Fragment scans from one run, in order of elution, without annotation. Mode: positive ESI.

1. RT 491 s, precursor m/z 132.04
| m/z | rel. int. |
|---|---|
| 121.9665 | 151 |
| 118.9675 | 157 |
| 117.9597 | 822 |
| 116.9727 | 172 |
| 115.9643 | 999 |
| 100.0147 | 93 |

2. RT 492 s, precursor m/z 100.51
| m/z | rel. int. |
|---|---|
| 100.9571 | 8 |
| 100.1125 | 60 |
| 100.0760 | 999 |

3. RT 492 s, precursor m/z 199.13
| m/z | rel. int. |
|---|---|
| 199.1303 | 999 |
| 163.1466 | 33 |
| 158.1537 | 67 |
| 115.9643 | 41 |
| 111.1169 | 228 |
| 103.9431 | 29 |
| 100.0761 | 410 |

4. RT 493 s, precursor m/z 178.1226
| m/z | rel. int. |
|---|---|
| 178.1220 | 999 |
| 150.0261 | 36 |
| 119.0494 | 339 |

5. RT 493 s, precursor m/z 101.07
| m/z | rel. int. |
|---|---|
| 101.1152 | 15 |
| 101.1076 | 57 |
| 101.0793 | 266 |
| 101.0713 | 999 |
| 101.0350 | 35 |

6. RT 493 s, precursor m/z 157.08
| m/z | rel. int. |
|---|---|
| 157.0836 | 524 |
| 133.9746 | 185 |
| 115.9643 | 999 |

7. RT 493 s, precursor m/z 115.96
| m/z | rel. int. |
|---|---|
| 116.1435 | 999 |
| 116.1071 | 599 |
| 116.0983 | 86 |
| 116.0824 | 74 |
| 115.9643 | 254 |

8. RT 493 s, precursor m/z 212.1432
| m/z | rel. int. |
|---|---|
| 212.1430 | 999 |
| 181.1009 | 249 |
| 170.0553 | 30 |
| 120.0811 | 243 |

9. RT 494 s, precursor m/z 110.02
| m/z | rel. int. |
|---|---|
| 110.0716 | 999 |
| 110.0605 | 131 |

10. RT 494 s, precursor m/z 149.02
| m/z | rel. int. |
|---|---|
| 149.0232 | 999 |
| 131.0487 | 7 |
| 122.0713 | 8 |
| 121.9664 | 17 |
| 121.0285 | 153 |
| 111.0446 | 13 |
| 108.0557 | 9 |
| 105.0338 | 215 |

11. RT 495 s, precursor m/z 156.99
| m/z | rel. int. |
|---|---|
| 133.9746 | 148 |
| 115.9642 | 999 |

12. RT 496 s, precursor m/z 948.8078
| m/z | rel. int. |
|---|---|
| 769.6740 | 649 |
| 601.4858 | 698 |
| 435.2779 | 175 |
| 339.0927 | 96 |
| 325.0768 | 193 |
| 299.0791 | 104 |
| 283.0843 | 150 |
| 281.1053 | 207 |
| 270.9939 | 89 |
| 268.9778 | 133 |
| 267.0895 | 161 |
| 256.9771 | 85 |
| 254.9988 | 185 |
| 254.9627 | 227 |
| 247.0118 | 260 |
| 240.9838 | 124 |
| 232.9962 | 188 |
| 229.0013 | 999 |
| 214.9855 | 284 |
| 213.0065 | 260 |
| 198.9908 | 81 |
| 197.0121 | 166 |

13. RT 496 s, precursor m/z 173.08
| m/z | rel. int. |
|---|---|
| 173.0783 | 999 |
| 149.9405 | 123 |
| 148.8588 | 16 |
| 131.9296 | 123 |
| 118.0046 | 16 |
| 102.0559 | 15 |

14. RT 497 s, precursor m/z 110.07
| m/z | rel. int. |
|---|---|
| 110.0715 | 999 |
| 110.0605 | 131 |

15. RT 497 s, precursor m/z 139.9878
| m/z | rel. int. |
|---|---|
| 139.9877 | 25 |
| 122.0714 | 80 |
| 116.9721 | 999 |

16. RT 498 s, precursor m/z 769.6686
| m/z | rel. int. |
|---|---|
| 769.6755 | 49 |
| 353.8153 | 27 |
| 283.0822 | 31 |
| 281.1056 | 31 |
| 267.0895 | 48 |
| 255.8539 | 29 |
| 247.0125 | 237 |
| 232.9964 | 158 |
| 230.9800 | 48 |
| 229.0009 | 999 |
| 214.9856 | 272 |
| 213.0061 | 262 |
| 210.0738 | 28 |
| 198.9912 | 92 |
| 197.0116 | 112 |
| 195.0025 | 59 |
| 191.9892 | 26 |
| 126.9715 | 24 |
| 120.0670 | 23 |

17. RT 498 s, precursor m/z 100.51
| m/z | rel. int. |
|---|---|
| 100.1124 | 55 |
| 100.0760 | 999 |
| 100.0508 | 14 |

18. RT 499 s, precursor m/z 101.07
| m/z | rel. int. |
|---|---|
| 101.1077 | 160 |
| 101.0792 | 182 |
| 101.0713 | 999 |
| 101.0348 | 202 |

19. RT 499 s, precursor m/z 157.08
| m/z | rel. int. |
|---|---|
| 157.0836 | 747 |
| 133.9744 | 184 |
| 115.9643 | 999 |

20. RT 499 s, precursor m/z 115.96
| m/z | rel. int. |
|---|---|
| 116.1436 | 999 |
| 116.1071 | 480 |
| 116.0823 | 71 |
| 116.0165 | 36 |
| 115.9643 | 183 |

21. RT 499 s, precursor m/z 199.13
| m/z | rel. int. |
|---|---|
| 199.1304 | 999 |
| 158.1533 | 116 |
| 153.1133 | 50 |
| 121.1007 | 56 |
| 111.1171 | 270 |
| 100.0760 | 515 |

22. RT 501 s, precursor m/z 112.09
| m/z | rel. int. |
|---|---|
| 112.0872 | 999 |
| 107.0129 | 6 |
| 100.9572 | 15 |

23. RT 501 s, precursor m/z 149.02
| m/z | rel. int. |
|---|---|
| 149.0231 | 999 |
| 140.0818 | 39 |
| 131.0492 | 13 |
| 122.0714 | 103 |
| 121.0387 | 26 |
| 121.0284 | 170 |
| 111.0441 | 9 |
| 110.9034 | 8 |
| 108.0684 | 8 |
| 108.0559 | 36 |
| 107.0606 | 30 |
| 105.0337 | 268 |

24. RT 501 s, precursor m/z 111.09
| m/z | rel. int. |
|---|---|
| 111.0919 | 999 |
| 106.0150 | 6 |
| 102.9565 | 9 |

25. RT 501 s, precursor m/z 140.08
| m/z | rel. int. |
|---|---|
| 140.0816 | 290 |
| 123.0918 | 29 |
| 123.0553 | 24 |
| 122.0713 | 182 |
| 116.9721 | 999 |

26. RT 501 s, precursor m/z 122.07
| m/z | rel. int. |
|---|---|
| 122.0714 | 999 |
| 114.8522 | 6 |
| 107.0732 | 29 |
| 105.0450 | 27 |
| 103.9557 | 26 |

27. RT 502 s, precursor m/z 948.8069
| m/z | rel. int. |
|---|---|
| 769.6722 | 806 |
| 601.4848 | 757 |
| 493.2632 | 103 |
| 435.2771 | 139 |
| 339.0928 | 116 |
| 325.0770 | 248 |
| 299.0789 | 86 |
| 297.1007 | 130 |
| 283.0846 | 108 |
| 281.1052 | 212 |
| 268.9786 | 106 |
| 267.0899 | 152 |
| 256.9771 | 93 |
| 254.9987 | 199 |
| 254.9625 | 214 |
| 247.0119 | 248 |
| 240.9839 | 104 |
| 232.9960 | 113 |
| 229.0010 | 999 |
| 214.9856 | 327 |
| 213.0060 | 295 |
| 197.0114 | 178 |

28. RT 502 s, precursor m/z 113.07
| m/z | rel. int. |
|---|---|
| 113.1073 | 528 |
| 113.0902 | 356 |
| 113.0712 | 999 |
| 113.0597 | 146 |

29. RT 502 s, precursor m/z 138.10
| m/z | rel. int. |
|---|---|
| 138.1023 | 999 |
| 126.0276 | 12 |
| 123.0680 | 22 |
| 121.0762 | 181 |
| 120.0558 | 11 |
| 111.0921 | 48 |
| 110.0960 | 14 |
| 110.0718 | 19 |

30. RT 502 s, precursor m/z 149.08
| m/z | rel. int. |
|---|---|
| 149.0819 | 999 |
| 140.0819 | 97 |
| 131.0488 | 27 |
| 123.9744 | 15 |
| 122.0714 | 310 |
| 121.9660 | 22 |
| 121.0286 | 313 |
| 111.0440 | 14 |
| 108.0559 | 90 |
| 107.9669 | 18 |
| 107.0607 | 62 |
| 105.0337 | 414 |

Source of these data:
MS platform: qExactive
Method: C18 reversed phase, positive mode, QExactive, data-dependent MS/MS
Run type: blank
Study: Fermentation Festival Samples GNPS
Tags: Fermentation
